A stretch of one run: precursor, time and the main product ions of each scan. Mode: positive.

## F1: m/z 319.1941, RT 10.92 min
* 109.0969=284
* 163.1471=171
* 185.0611=220
* 208.0652=177
* 223.9129=180
* 235.1070=220
* 251.0128=188
* 257.1017=188
* 279.1647=188
* 319.1945=1000

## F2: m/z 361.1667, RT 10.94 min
* 151.0033=133
* 157.0183=174
* 165.0168=135
* 217.0629=117
* 229.0367=156
* 319.1952=1000
* 320.1992=137
* 337.2047=793
* 338.2069=133
* 355.2175=133

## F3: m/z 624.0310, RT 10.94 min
* 343.1936=65
* 361.2054=21
* 393.9685=26
* 455.9875=27
* 475.9926=30
* 477.9890=37
* 540.0060=109
* 558.0164=33
* 622.0289=1000
* 624.0325=32

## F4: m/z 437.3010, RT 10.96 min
* 112.9985=568
* 169.0266=1000
* 206.0293=107
* 251.0569=103
* 298.9425=101
* 319.1939=155
* 333.9720=93
* 337.2052=223
* 343.2020=104
* 419.2359=99

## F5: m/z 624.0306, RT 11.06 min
* 393.9692=38
* 415.9727=23
* 455.9868=32
* 475.9918=42
* 477.9870=58
* 540.0052=155
* 541.0079=21
* 558.0147=50
* 622.0286=1000
* 624.0352=26

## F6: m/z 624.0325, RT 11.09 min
* 351.9591=19
* 393.9695=26
* 455.9872=28
* 475.9933=33
* 477.9902=40
* 540.0056=126
* 541.0113=24
* 558.0135=51
* 622.0286=1000
* 624.0333=26

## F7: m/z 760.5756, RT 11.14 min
* 184.0715=1000
* 185.0733=154
* 311.8064=62
* 411.1821=60
* 425.9373=67
* 594.7190=62
* 626.3210=75
* 669.7485=86
* 678.5381=61
* 681.1794=66

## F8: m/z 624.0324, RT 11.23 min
* 331.9547=25
* 393.9686=41
* 455.9845=31
* 475.9907=31
* 477.9891=64
* 540.0043=124
* 541.0078=26
* 558.0162=47
* 622.0289=1000
* 624.0311=32

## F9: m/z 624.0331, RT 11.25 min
* 393.9700=28
* 413.9761=15
* 415.9726=19
* 455.9853=24
* 475.9937=27
* 477.9873=52
* 540.0050=129
* 558.0153=41
* 622.0283=1000
* 624.0366=29

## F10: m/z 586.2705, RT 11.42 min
* 210.1115=85
* 249.9639=82
* 286.1301=92
* 299.1375=1000
* 300.1444=235
* 321.2137=80
* 337.2058=102
* 370.1907=83
* 383.1491=75
* 558.0099=257

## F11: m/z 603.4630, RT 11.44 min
* 319.1938=62
* 321.2104=658
* 322.2102=133
* 323.2152=62
* 337.2085=77
* 339.2202=1000
* 340.2247=269
* 341.2265=81
* 357.2297=253
* 358.2346=68

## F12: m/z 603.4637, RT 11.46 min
* 319.1928=39
* 321.2089=654
* 322.2119=221
* 323.2090=45
* 339.2210=1000
* 340.2243=220
* 341.2224=27
* 343.2149=36
* 357.2330=176
* 358.2319=47

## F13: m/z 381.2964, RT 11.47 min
* 154.9967=487
* 170.9963=1000
* 172.9912=375
* 174.9903=434
* 181.0511=505
* 185.0106=776
* 187.0033=557
* 189.0060=667
* 199.0003=614
* 199.0249=546

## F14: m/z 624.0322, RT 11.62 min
* 393.9691=37
* 415.9738=20
* 455.9867=30
* 475.9925=28
* 477.9883=56
* 540.0041=130
* 541.0056=22
* 558.0150=54
* 622.0293=1000
* 624.0330=28

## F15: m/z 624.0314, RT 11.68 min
* 331.9538=24
* 393.9711=32
* 415.9723=25
* 455.9868=26
* 475.9910=29
* 477.9883=49
* 540.0066=127
* 558.0144=46
* 622.0284=1000
* 624.0360=32

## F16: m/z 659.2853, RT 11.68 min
* 227.9514=93
* 243.0708=79
* 279.9899=75
* 336.1906=81
* 500.7735=97
* 527.2894=78
* 596.8856=86
* 617.1797=120
* 643.5567=81
* 659.2860=1000

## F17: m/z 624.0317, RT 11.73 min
* 393.9715=33
* 413.9770=23
* 455.9871=29
* 475.9928=26
* 477.9892=57
* 540.0068=134
* 541.0140=21
* 558.0131=48
* 622.0288=1000
* 624.0341=27

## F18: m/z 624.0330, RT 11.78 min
* 393.9686=41
* 415.9714=23
* 455.9871=37
* 475.9955=45
* 477.9892=67
* 540.0052=149
* 541.0066=28
* 558.0154=57
* 622.0287=1000
* 624.0353=25

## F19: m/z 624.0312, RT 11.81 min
* 393.9688=32
* 413.9763=28
* 415.9741=23
* 455.9870=26
* 475.9930=53
* 477.9881=59
* 540.0057=147
* 558.0156=56
* 622.0292=1000
* 624.0336=38

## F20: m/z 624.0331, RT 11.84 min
* 393.9704=25
* 413.9771=25
* 455.9878=27
* 475.9941=27
* 477.9888=48
* 540.0076=151
* 541.0062=27
* 558.0165=50
* 622.0286=1000
* 624.0307=26

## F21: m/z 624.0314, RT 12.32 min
* 393.9707=31
* 413.9781=22
* 415.9714=20
* 455.9881=29
* 475.9918=27
* 477.9879=59
* 540.0054=121
* 558.0153=47
* 622.0281=1000
* 624.0322=29

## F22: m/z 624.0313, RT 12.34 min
* 393.9715=32
* 413.9747=24
* 415.9691=25
* 455.9868=32
* 475.9909=34
* 477.9886=57
* 540.0060=139
* 541.0093=26
* 558.0184=45
* 622.0289=1000

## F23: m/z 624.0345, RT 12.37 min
* 331.9536=25
* 393.9703=36
* 413.9755=26
* 455.9875=27
* 475.9940=32
* 477.9894=51
* 540.0050=135
* 558.0111=48
* 622.0284=1000
* 624.0316=26

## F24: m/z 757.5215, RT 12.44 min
* 184.0734=1000
* 282.2858=61
* 335.3227=74
* 568.5145=63
* 605.0970=57
* 620.6411=60
* 622.0252=60
* 659.8553=72
* 700.0231=60
* 757.5127=141

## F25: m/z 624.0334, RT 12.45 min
* 331.9557=24
* 393.9687=43
* 413.9771=25
* 455.9888=26
* 475.9949=28
* 477.9895=43
* 540.0048=160
* 558.0168=49
* 622.0287=1000
* 624.0306=28

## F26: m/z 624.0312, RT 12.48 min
* 351.9611=20
* 393.9689=31
* 415.9717=21
* 455.9871=27
* 475.9945=28
* 477.9876=59
* 540.0049=135
* 558.0178=48
* 622.0291=1000
* 624.0343=41

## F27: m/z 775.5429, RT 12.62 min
* 124.9977=120
* 184.0725=1000
* 186.1177=118
* 215.1436=113
* 302.1409=112
* 340.2827=115
* 361.2736=108
* 447.2784=233
* 591.5182=166
* 712.6007=108

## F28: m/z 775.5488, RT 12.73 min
* 95.0812=110
* 184.0729=1000
* 185.0744=215
* 337.2719=150
* 339.2867=133
* 385.2736=119
* 387.2273=105
* 570.8712=110
* 631.4724=110
* 709.9421=114

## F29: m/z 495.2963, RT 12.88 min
* 104.1060=109
* 193.9454=106
* 210.9318=104
* 236.9263=111
* 296.8199=109
* 307.1536=116
* 321.8456=109
* 336.0668=106
* 474.8074=119
* 495.2967=1000

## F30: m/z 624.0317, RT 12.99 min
* 331.9544=19
* 393.9683=24
* 413.9768=21
* 455.9871=33
* 475.9908=36
* 477.9880=47
* 540.0059=132
* 558.0140=45
* 622.0286=1000
* 624.0294=29

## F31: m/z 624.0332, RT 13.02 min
* 393.9691=42
* 413.9751=26
* 455.9884=42
* 475.9923=43
* 477.9856=73
* 540.0048=153
* 541.0063=25
* 558.0161=44
* 622.0283=1000
* 624.0330=29

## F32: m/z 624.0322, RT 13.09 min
* 393.9696=35
* 413.9793=21
* 415.9742=19
* 455.9858=21
* 475.9921=27
* 477.9886=56
* 540.0052=117
* 558.0176=37
* 622.0287=1000
* 624.0297=18

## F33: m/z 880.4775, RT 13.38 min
* 104.1060=135
* 185.0719=120
* 286.9782=120
* 305.9810=1000
* 306.9856=288
* 389.9339=135
* 575.4868=157
* 603.5264=126
* 780.5682=135
* 880.4667=462

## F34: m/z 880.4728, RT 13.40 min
* 104.1106=95
* 108.0932=87
* 132.8725=86
* 289.9885=88
* 305.9807=1000
* 306.9784=216
* 350.1670=84
* 524.2993=84
* 560.2739=106
* 880.4659=339

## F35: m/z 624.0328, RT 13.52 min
* 289.9445=20
* 393.9702=34
* 415.9730=19
* 455.9887=28
* 475.9916=33
* 477.9881=46
* 540.0076=133
* 558.0151=40
* 622.0287=1000
* 624.0319=34

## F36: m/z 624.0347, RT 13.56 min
* 331.9521=20
* 393.9689=28
* 415.9698=21
* 455.9885=28
* 475.9928=38
* 477.9887=54
* 540.0047=102
* 558.0165=43
* 622.0289=1000
* 624.0347=37

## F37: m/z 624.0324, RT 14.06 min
* 393.9700=32
* 413.9775=23
* 455.9889=31
* 475.9936=37
* 477.9895=52
* 540.0060=128
* 541.0046=26
* 558.0172=39
* 622.0286=1000
* 624.0309=23

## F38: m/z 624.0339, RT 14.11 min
* 331.9537=26
* 393.9694=31
* 415.9747=21
* 455.9860=43
* 475.9938=46
* 477.9891=59
* 540.0057=145
* 558.0154=68
* 622.0286=1000
* 624.0350=36

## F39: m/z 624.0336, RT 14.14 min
* 331.9522=23
* 393.9703=25
* 413.9757=22
* 455.9865=30
* 475.9933=33
* 477.9896=61
* 540.0050=118
* 558.0167=54
* 622.0283=1000
* 624.0310=26

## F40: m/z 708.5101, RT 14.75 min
* 439.1973=156
* 495.2626=515
* 496.2683=456
* 551.3265=968
* 552.3273=258
* 607.3873=760
* 608.3917=424
* 609.3884=186
* 663.4531=1000
* 664.4490=337

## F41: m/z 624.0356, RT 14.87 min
* 289.9427=22
* 353.9603=22
* 393.9742=23
* 415.9741=24
* 455.9874=29
* 475.9980=29
* 477.9904=59
* 540.0075=122
* 558.0142=49
* 622.0289=1000

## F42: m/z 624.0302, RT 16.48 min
* 393.9704=24
* 413.9771=19
* 415.9723=19
* 455.9881=25
* 475.9937=30
* 477.9884=48
* 540.0055=123
* 558.0146=43
* 622.0292=1000
* 624.0308=24

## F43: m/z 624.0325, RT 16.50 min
* 393.9709=29
* 413.9755=21
* 455.9865=23
* 475.9922=26
* 477.9875=46
* 540.0042=119
* 541.0063=17
* 558.0187=45
* 622.0291=1000
* 624.0329=25

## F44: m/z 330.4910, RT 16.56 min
* 162.8782=136
* 172.8629=498
* 190.8711=1000
* 200.8695=171
* 201.8664=127
* 202.8712=194
* 208.8831=650
* 216.8898=153
* 218.8632=168
* 246.8611=329

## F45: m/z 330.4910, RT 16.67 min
* 172.8610=803
* 190.8708=1000
* 200.8674=358
* 202.8694=393
* 208.8823=694
* 218.8697=286
* 226.8905=263
* 246.8631=465
* 264.8741=224
* 282.8834=200

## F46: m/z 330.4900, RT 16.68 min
* 128.8715=189
* 172.8616=753
* 190.8716=1000
* 200.8676=287
* 202.8729=345
* 208.8822=491
* 218.8656=383
* 246.8604=356
* 264.8720=318
* 282.8845=182

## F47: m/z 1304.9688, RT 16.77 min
* 190.9715=91
* 622.0228=209
* 683.9322=219
* 701.9547=1000
* 702.9642=172
* 703.9579=435
* 711.9530=311
* 713.9500=136
* 1069.0847=107
* 1304.9771=180

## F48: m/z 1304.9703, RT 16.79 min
* 622.0262=172
* 681.9615=119
* 683.9421=238
* 701.9605=1000
* 702.9575=225
* 703.9589=456
* 704.9781=113
* 711.9492=266
* 712.9557=154
* 1304.9629=234

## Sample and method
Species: Homo sapiens
MS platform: maXis
Study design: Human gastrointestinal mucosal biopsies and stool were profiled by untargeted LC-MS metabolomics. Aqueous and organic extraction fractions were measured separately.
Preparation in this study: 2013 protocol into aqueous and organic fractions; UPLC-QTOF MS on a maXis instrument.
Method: aqueous extract, maXis
Material: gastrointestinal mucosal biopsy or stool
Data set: Human dataset
Keywords: Human, Gastrointestinal tract
Repository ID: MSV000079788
